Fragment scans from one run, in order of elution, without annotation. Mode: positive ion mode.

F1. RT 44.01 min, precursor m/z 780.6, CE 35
464.3  7 / 500.2  84 / 502.2  100 / 518.4  21 / 520.6  13 / 744.3  23

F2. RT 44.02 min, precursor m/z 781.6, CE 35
351.1  10 / 500.3  39 / 501.6  43 / 502.4  66 / 503.4  21 / 518.2  100 / 520.3  51 / 521.5  4 / 597.4  21

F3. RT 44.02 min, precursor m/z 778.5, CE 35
443.6  9 / 500.3  100 / 518.4  37 / 719.1  14

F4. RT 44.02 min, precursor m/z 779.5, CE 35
275.5  3 / 441.2  22 / 453.1  3 / 500.4  100 / 501.3  23 / 517.4  7 / 518.3  92 / 519.4  21 / 573.5  4 / 595.5  4 / 596.1  3 / 720.6  5 / 724.6  3 / 760.3  5

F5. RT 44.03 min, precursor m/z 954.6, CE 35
539.4  100

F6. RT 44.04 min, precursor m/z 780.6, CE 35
258.3  8 / 500.1  62 / 501.2  50 / 502.3  100 / 518.4  57 / 519.4  9 / 520.4  76 / 530.6  8 / 597.7  6 / 621.4  13

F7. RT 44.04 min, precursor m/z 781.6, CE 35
299.4  2 / 377.3  11 / 455.4  6 / 500.6  32 / 502.3  100 / 503.2  8 / 518.2  43 / 520.3  46 / 521.2  11 / 597.1  3 / 645.5  13 / 744.5  2 / 763.5  2

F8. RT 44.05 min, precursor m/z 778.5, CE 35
500.4  100 / 518.0  100 / 595.8  4

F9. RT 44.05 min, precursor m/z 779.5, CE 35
254.4  7 / 404.1  4 / 442.7  6 / 485.4  9 / 500.4  100 / 501.5  22 / 518.4  59 / 519.2  14 / 595.6  4 / 596.4  15 / 616.8  4

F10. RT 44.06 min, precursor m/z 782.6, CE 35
444.0  8 / 470.6  2 / 500.0  13 / 502.5  100 / 503.3  8 / 504.6  8 / 518.5  9 / 519.4  21 / 522.2  3 / 527.1  8 / 571.2  17 / 598.5  4 / 599.5  6 / 722.9  7 / 755.5  14 / 763.8  21

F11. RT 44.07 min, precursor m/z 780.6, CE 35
500.5  100 / 502.4  84 / 518.3  43 / 519.4  6 / 520.4  58 / 597.5  13

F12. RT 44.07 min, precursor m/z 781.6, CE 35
223.4  11 / 283.3  11 / 443.5  6 / 444.3  4 / 500.2  100 / 501.8  80 / 502.5  18 / 503.2  64 / 518.3  37 / 519.4  39 / 520.4  61 / 521.4  43 / 597.3  25 / 598.8  6 / 602.4  5 / 697.5  21

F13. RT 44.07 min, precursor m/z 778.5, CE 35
500.2  49 / 518.2  100 / 595.3  10 / 638.0  15 / 719.3  6 / 760.6  13

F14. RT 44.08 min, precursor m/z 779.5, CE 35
373.1  10 / 500.3  100 / 501.2  46 / 518.3  33 / 519.5  28 / 595.5  6 / 596.2  15 / 719.7  6

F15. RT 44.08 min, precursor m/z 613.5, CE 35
213.2  4 / 259.2  5 / 283.4  4 / 299.3  5 / 313.4  5 / 315.3  5 / 333.2  5 / 335.2  12 / 337.4  6 / 355.3  5 / 359.5  4 / 367.4  4 / 423.6  5 / 429.4  4 / 461.4  5 / 475.3  7 / 477.4  5 / 489.3  9 / 503.3  23 / 515.2  5 / 521.4  54 / 529.5  5 / 539.4  19 / 543.5  5 / 557.4  11 / 559.6  4 / 577.5  6 / 595.4  100

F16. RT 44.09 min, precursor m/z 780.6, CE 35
443.1  9 / 500.3  100 / 502.6  87 / 518.2  44 / 519.5  6 / 520.5  81 / 586.3  8 / 596.8  11 / 658.9  21

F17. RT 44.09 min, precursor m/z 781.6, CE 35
444.2  4 / 500.3  48 / 501.4  44 / 502.3  87 / 503.5  26 / 517.9  9 / 518.5  100 / 519.5  42 / 520.5  65 / 521.5  26 / 554.4  22 / 555.5  6 / 597.0  12 / 598.3  10

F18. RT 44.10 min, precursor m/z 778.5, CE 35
243.5  11 / 441.3  11 / 499.7  19 / 500.4  49 / 518.3  100 / 595.5  8 / 719.3  3

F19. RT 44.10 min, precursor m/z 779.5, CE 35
317.3  2 / 500.4  100 / 501.3  26 / 518.2  67 / 519.5  8 / 595.3  27 / 719.2  4

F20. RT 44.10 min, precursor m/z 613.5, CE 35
241.3  6 / 259.2  5 / 317.4  5 / 327.3  5 / 333.4  7 / 335.3  7 / 337.4  9 / 341.3  5 / 393.3  4 / 437.4  4 / 447.6  4 / 448.3  6 / 475.3  5 / 477.6  4 / 485.4  4 / 489.4  13 / 491.3  4 / 503.4  12 / 515.3  6 / 517.4  8 / 521.4  47 / 529.4  5 / 531.3  6 / 539.5  35 / 543.5  10 / 557.3  6 / 577.4  8 / 595.4  100

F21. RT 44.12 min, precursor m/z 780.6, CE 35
441.3  29 / 444.3  10 / 500.4  91 / 501.2  8 / 502.3  100 / 518.2  94 / 519.5  39 / 520.4  8 / 597.3  9 / 701.5  6

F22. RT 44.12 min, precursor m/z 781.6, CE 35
500.4  87 / 501.4  39 / 502.4  40 / 503.4  84 / 518.4  58 / 519.5  100 / 520.5  33 / 521.4  46

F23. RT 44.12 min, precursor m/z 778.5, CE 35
283.0  9 / 383.2  3 / 441.2  8 / 462.4  7 / 500.4  100 / 518.4  93 / 595.3  23 / 615.5  21 / 719.4  8

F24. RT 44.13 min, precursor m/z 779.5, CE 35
263.1  4 / 473.6  2 / 500.4  100 / 501.2  30 / 503.4  5 / 517.9  9 / 518.5  46 / 519.5  10 / 539.8  2 / 575.5  2 / 596.4  13 / 640.5  9

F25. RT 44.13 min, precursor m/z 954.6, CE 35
502.2  100 / 613.6  94 / 936.7  19

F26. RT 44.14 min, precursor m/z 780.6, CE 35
442.0  4 / 489.3  16 / 500.4  100 / 502.4  5 / 518.4  18 / 520.6  3 / 592.4  11 / 763.5  14

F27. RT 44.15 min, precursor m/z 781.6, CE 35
381.3  8 / 442.4  9 / 443.5  5 / 500.3  36 / 501.4  26 / 502.1  100 / 503.2  24 / 518.4  39 / 519.1  3 / 520.1  89 / 521.3  11 / 597.5  4 / 598.5  12 / 698.5  2 / 722.3  4

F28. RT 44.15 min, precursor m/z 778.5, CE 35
415.4  2 / 441.5  7 / 500.4  100 / 518.2  43 / 595.4  8 / 596.6  12 / 722.8  4

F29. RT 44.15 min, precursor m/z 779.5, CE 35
289.7  6 / 317.1  2 / 340.4  4 / 427.4  5 / 500.3  100 / 501.3  18 / 503.5  6 / 518.3  99 / 519.2  8 / 542.4  2 / 595.5  23 / 669.6  14 / 719.1  10 / 735.5  8

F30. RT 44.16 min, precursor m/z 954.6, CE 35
373.2  100 / 558.1  31 / 613.4  66 / 700.6  35 / 886.3  98

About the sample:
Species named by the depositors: Spinacia oleracea
Acquired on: LTQ-FT (Thermo Fisher Scientific)
Sample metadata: organism: Spinacia oleracea; tissue: leaf; cultivar: Wasesaradaakari
Study: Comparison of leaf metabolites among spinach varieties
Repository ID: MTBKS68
